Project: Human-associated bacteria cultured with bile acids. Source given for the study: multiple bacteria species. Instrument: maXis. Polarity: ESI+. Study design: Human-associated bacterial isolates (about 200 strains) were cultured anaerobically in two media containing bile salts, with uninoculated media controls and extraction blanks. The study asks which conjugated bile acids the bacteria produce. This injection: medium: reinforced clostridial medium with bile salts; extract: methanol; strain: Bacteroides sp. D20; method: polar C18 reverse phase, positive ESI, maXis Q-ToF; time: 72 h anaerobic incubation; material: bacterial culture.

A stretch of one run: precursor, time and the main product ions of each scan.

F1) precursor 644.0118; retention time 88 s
strong (>30%): 244.1234 644.0090
medium (5-30%): 75.0285 84.0469 102.0546 110.0741 155.1195 159.0904 173.0903 198.0918 201.0856 227.0880 272.1268 324.8233 326.1591 334.9441 344.1640 392.1228 393.1129 400.1525 414.2002 432.0344 455.1423 456.8353 458.1897 469.1556 474.2672 502.2251 510.2615 514.1714 542.7803 545.2545 567.4188 580.3123 633.7932 641.3517

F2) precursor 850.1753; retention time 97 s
strong (>30%): 229.1547
medium (5-30%): 86.0958 230.1573 231.1693

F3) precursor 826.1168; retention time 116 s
strong (>30%): 188.0705 622.0284
medium (5-30%): 189.0759 205.0971 623.0341

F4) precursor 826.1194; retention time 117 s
strong (>30%): 188.0703 622.0294
medium (5-30%): 189.0750 205.0976 623.0314

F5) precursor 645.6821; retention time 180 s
strong (>30%): 213.1235 227.1024 344.1811 583.3226
medium (5-30%): 86.0964 110.0717 120.0826 153.1110 195.1130 198.1213 199.1085 229.1179 247.1303 272.1747 279.1699 280.1790 289.1565 308.1659 314.1922 325.1778 340.1654 342.1810 345.1820 375.1942 384.1291 427.2606 453.2469 455.2661 456.2688 526.7345 555.3198 556.3306 584.3246 593.3128 618.3365 644.0093

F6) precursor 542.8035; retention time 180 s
strong (>30%): 197.1292 229.1518 230.1112 244.1284 263.1400 296.1943 360.1957
medium (5-30%): 86.0985 116.0737 169.1350 185.1736 201.1238 209.1049 213.1314 213.1645 215.1370 216.1446 217.1484 223.1733 264.1375 265.0822 279.1284 279.1763 298.1536 311.1608 322.1361 324.1789 329.1532 331.1654 338.1258 342.6619 365.1767 379.2369 447.6627 453.1899 481.0605

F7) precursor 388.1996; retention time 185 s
strong (>30%): 120.0795 166.0844 171.1479 320.1479 360.1601
medium (5-30%): 172.1499 199.1435 230.1028 289.1292 315.8301 319.0896 324.1092 331.6551 346.6739 360.6724 362.6830 363.6995 364.0510 365.1115 368.6723 369.1768 370.1665 372.8599 375.6600 385.6743

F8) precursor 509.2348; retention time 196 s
strong (>30%): 412.1848 509.2403
medium (5-30%): 97.0633 107.0771 122.0581 123.0489 129.1056 138.0553 155.0793 165.0918 180.1010 212.0989 224.0960 237.1158 242.0588 243.0481 257.0595 262.0858 280.0985 284.0797 292.9884 299.0930 328.1119 338.1573 352.2190 366.1701 394.1765 411.8575 413.1883 415.1801 416.2593 423.0588 458.2019 488.2032 492.2207 507.2216

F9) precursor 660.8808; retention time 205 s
strong (>30%): 227.1034 296.1974 344.1844 583.3237
medium (5-30%): 86.0967 120.0782 133.9903 136.0778 169.1334 191.0563 197.1310 199.1075 200.1086 226.7827 229.1187 242.1468 247.1384 295.1874 326.1665 342.1894 343.1850 345.1781 346.2047 355.0447 367.2720 369.2894 385.0487 395.2592 425.2697 427.2766 453.2145 455.2702 473.2892 486.2686 492.3220 651.3730

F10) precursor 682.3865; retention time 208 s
strong (>30%): 86.0963 197.1286 226.1158 360.1927 361.1912
medium (5-30%): 84.0459 115.0816 155.1236 195.1539 202.1168 263.1360 264.1391 278.1553 291.2312 296.1884 297.2037 340.1616 342.1650 351.1357 352.1205 395.2649 412.1966 436.9208 443.6549 453.2512 530.1893 531.3007 540.3076 587.3180 618.2982 621.3383 626.0490 631.7730 653.3288 653.3622 663.7164

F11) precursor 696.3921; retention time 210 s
strong (>30%): 245.1138 583.3210
medium (5-30%): 84.0822 102.0559 200.1419 201.1434 209.0921 226.1199 227.1088 228.1351 246.1075 250.1603 309.1536 328.1642 342.1796 354.2103 357.1441 358.1699 358.2112 360.1940 427.2724 455.2642 456.0974 472.2958 497.2747 502.8100 516.7983 534.1670 538.7884 584.3326 587.8301 633.7566 638.3505 682.4045 683.3895 694.4100

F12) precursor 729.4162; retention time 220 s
strong (>30%): 86.0977 200.1406 228.1348 342.1794 344.1815 583.3262
medium (5-30%): 134.0287 174.1020 195.1106 197.1293 199.1066 214.1499 227.1041 229.1181 245.1301 263.1382 292.1654 312.1562 346.1864 377.1435 396.1873 403.0207 409.2378 427.2570 433.2591 455.2705 467.7687 472.2431 472.2944 486.2580 493.2825 516.8143 537.3160 584.3373 620.3524 638.3462

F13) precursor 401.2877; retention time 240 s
strong (>30%): 401.2861
medium (5-30%): 78.1063 80.9512 82.9466 109.0711 133.0192 133.9705 149.9885 160.9027 160.9262 177.9783 183.9822 192.9107 201.0291 209.1340 210.1684 220.0125 228.9082 229.9270 238.9672 247.9612 294.9357 298.1451 303.0323 303.1479 313.1821 321.1290 326.1905 327.1367 331.1105 338.8825 364.9323 373.9895 380.1972 398.3382 399.3456

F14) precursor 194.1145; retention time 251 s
strong (>30%): 107.0488 135.0441
medium (5-30%): 79.0438 90.0533 104.9508 108.0534 110.0901 118.9193 122.0331 125.0537 129.0442 132.9246 136.0516 149.0468 157.9975 162.8968 190.9641 194.1182

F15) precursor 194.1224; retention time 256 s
strong (>30%): 107.0506 135.0442
medium (5-30%): 108.0512 116.9338 133.0714 136.0468 136.9310 147.1184 175.0302
weak (<5%): 77.0400 135.0900 176.0802 186.9309

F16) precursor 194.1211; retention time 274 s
strong (>30%): 107.0496 135.0446
medium (5-30%): 82.9330 95.0474 105.0732 108.0521 130.0632 135.1199 144.0035 146.0849 194.1188
weak (<5%): 98.9861 136.0544

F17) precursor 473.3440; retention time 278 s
strong (>30%): 473.3435
medium (5-30%): 133.9848 141.0160 173.0561 181.0963 212.0107 220.8892 229.1590 250.1717 286.9521 302.8890 328.8200 337.1000 369.0885 376.1162 411.8630 414.1010
weak (<5%): 175.1124

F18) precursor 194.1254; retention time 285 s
strong (>30%): 107.0495 135.0444
medium (5-30%): 76.9268 113.9896 122.1017 127.0555 134.0790 136.0493 149.1108 153.1328 154.0743 179.1168 192.0997

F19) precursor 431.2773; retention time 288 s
strong (>30%): 431.2743
medium (5-30%): 90.9763 99.0469 207.0089 277.8788 285.8883 366.3763 372.7720 374.0212 386.7668 393.9777 415.2795 429.2615
weak (<5%): 130.0633 246.9585 262.8694 268.8921 278.1028 314.8376 378.8888

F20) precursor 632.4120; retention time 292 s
strong (>30%): 355.2646
medium (5-30%): 356.2675 373.2735 374.2768 431.2769 447.2411 465.2523 466.2615
weak (<5%): 483.2657

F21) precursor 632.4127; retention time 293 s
strong (>30%): 355.2635
medium (5-30%): 356.2665 373.2742 374.2791 431.2771 447.2418 448.2442 465.2533 466.2536 483.2611

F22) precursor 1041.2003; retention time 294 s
strong (>30%): 355.2639 373.2740 632.4142 632.9109 633.4136 817.5835 855.5302 856.5312
medium (5-30%): 356.2696 374.2797 391.2871 614.4015 623.4051 623.9128 624.4033 633.9246 634.4212 781.5612 799.5729 800.5764 818.5864 819.5829 836.5497 837.0663 837.5315 857.5340
weak (<5%): 437.2751 838.0604

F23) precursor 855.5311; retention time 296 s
strong (>30%): 855.5284
medium (5-30%): 355.2618 431.2731 447.2491 449.2950 465.2508 483.2686 645.3832 651.3901 833.2145
weak (<5%): 332.2000 362.1490 407.2562 432.2948 438.1899 446.0824 450.2444 450.9725 453.2655 473.1991 483.3028 484.0893 521.6165 589.2371 597.1500 623.0328 626.7933 651.8943 652.3644 652.8879 744.7202 746.0733 816.9984 824.2755 853.3032 853.8488

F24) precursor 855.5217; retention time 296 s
strong (>30%): 465.2510 855.5305
medium (5-30%): 86.0958 127.0356 136.0786 186.1240 229.1238 285.1150 345.1299 429.2400 431.2836 444.1271 447.2489 448.2574 449.2523 451.1205 451.2507 453.2542 461.7123 466.2194 466.2555 471.2736 483.2565 484.2654 521.2513 542.2031 571.1902 580.2250 581.2234 587.2528 642.8842 651.3895 651.8719 673.2722 747.3447 816.9011

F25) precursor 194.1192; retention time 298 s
strong (>30%): 107.0493 108.0535 135.0449
medium (5-30%): 91.0519 106.0723 119.0869 130.0728 136.0479 149.0683 149.9064 150.0670 150.1088
weak (<5%): 78.9829 125.9653

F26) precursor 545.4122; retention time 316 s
strong (>30%): 545.4064
medium (5-30%): 140.9599 154.9423 157.1245 164.9194 211.1425 216.8809 241.1936 244.9031 272.8538 274.8862 279.0082 282.7570 308.8893 313.9472 338.7517 400.9009 420.8506 423.1278 440.9245 452.8698 453.2490 493.9999 507.2137
weak (<5%): 142.9863 198.0132 345.9798 435.2374 463.3400 474.3255

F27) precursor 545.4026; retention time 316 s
strong (>30%): 545.3983
medium (5-30%): 111.1158 128.9569 164.9170 217.9261 262.9110 274.9359 288.9218 331.0069 339.1003 366.8853 369.1361 372.9458 376.8712 380.9427 382.9097 384.8608 390.8799 402.3976 428.8293 439.0309 444.7660 509.2199 511.3131 520.2673 538.8364 543.2845
weak (<5%): 296.8478 317.0381 385.1616

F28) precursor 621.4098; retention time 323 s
strong (>30%): 477.9880 540.0054
medium (5-30%): 269.9359 289.9402 329.9556 331.9558 333.9533 351.9634 393.9713 395.9641 413.9824 415.9709 455.9871 457.9861 475.9937 494.0109 540.9991 558.0142
weak (<5%): 103.0049 125.9888 292.9214 353.9571 373.9669 416.9557 433.9773 478.9865

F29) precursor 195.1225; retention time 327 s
strong (>30%): 135.0441
medium (5-30%): 107.0487 117.0320 123.0930 129.0278 136.0430 141.1362 174.9678
weak (<5%): 97.0370 98.0614 136.9325 169.1428 193.1027

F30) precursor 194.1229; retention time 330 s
strong (>30%): 107.0496 135.0438
medium (5-30%): 106.0727 108.0512 121.0280 136.0485 154.9691
weak (<5%): 134.0620 149.9390 176.0724

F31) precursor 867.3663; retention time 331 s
strong (>30%): 453.1679
medium (5-30%): 150.0681 158.9660 284.1012 401.0304 453.2397 454.1702 455.1674 456.1747 503.7831 644.0490 670.0096
weak (<5%): 90.9779 128.9527 215.0451 262.9176 330.1612 390.9377 405.0868 437.1985 438.1947 478.8737 533.1432 535.1284 555.3423 578.5490 583.3143 608.1875 616.2769 635.3411 640.7778 702.7054

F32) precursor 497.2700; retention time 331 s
strong (>30%): 437.1915
medium (5-30%): 128.9555 151.0768 161.0102 164.9202 184.8910 185.0149 208.9221 211.1510 226.9543 228.0607 250.1786 266.8804 277.0680 287.0786 299.1281 303.1205 308.9712 341.1340 348.8824 364.8833 389.2292 398.9299 438.1852 439.6841 453.2666 479.2411
weak (<5%): 83.0575 143.0210 441.2552

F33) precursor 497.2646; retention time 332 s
strong (>30%): 83.0586 437.1942
medium (5-30%): 124.9903 128.9549 129.1030 142.9989 185.0148 186.9153 192.9385 195.0666 206.9336 214.9139 224.9845 233.0531 240.8764 264.0258 271.0645 301.1704 307.2265 342.0998 344.8750 438.1948 467.1975
weak (<5%): 80.9462 226.9529 441.7789

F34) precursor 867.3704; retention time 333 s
strong (>30%): 453.1694 454.1723
medium (5-30%): 226.9512 437.1920 453.0671 455.1652
weak (<5%): 544.8030

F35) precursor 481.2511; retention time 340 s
strong (>30%): 435.2482
medium (5-30%): 80.9451 141.0147 162.9424 164.9295 180.9916 181.0283 204.9317 210.9161 213.1230 224.9372 231.8139 258.0287 264.9110 288.9141 294.8784 295.0029 297.1685 320.0852 323.9342 384.2961 402.9658 415.2246 417.9879 420.9879 429.2189 436.2278 437.2307 453.2673 479.2138

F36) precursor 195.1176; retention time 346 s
strong (>30%): 107.0503 135.0448
medium (5-30%): 108.0528 110.0695 110.9761 126.0943 136.0453 149.0739 151.0392 195.1168

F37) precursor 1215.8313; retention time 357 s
strong (>30%): 823.5388 824.5424
medium (5-30%): 431.2588 437.2625 825.5454 829.5549

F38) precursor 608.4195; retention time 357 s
strong (>30%): 357.2800 449.2567
medium (5-30%): 247.1692 358.2831 421.2809 431.2453 450.2607 467.2717
weak (<5%): 359.2867 412.2718 412.7762 413.2465 432.2482 608.4210

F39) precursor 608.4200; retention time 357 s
strong (>30%): 357.2789
medium (5-30%): 339.2718 358.2820 403.2681 431.2484 449.2602 450.2635 467.2690 468.2693
weak (<5%): 359.2851 412.2742

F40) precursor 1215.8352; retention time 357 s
strong (>30%): 823.5398 824.5414 829.5560
medium (5-30%): 431.2559 437.2645 825.5479 830.5569
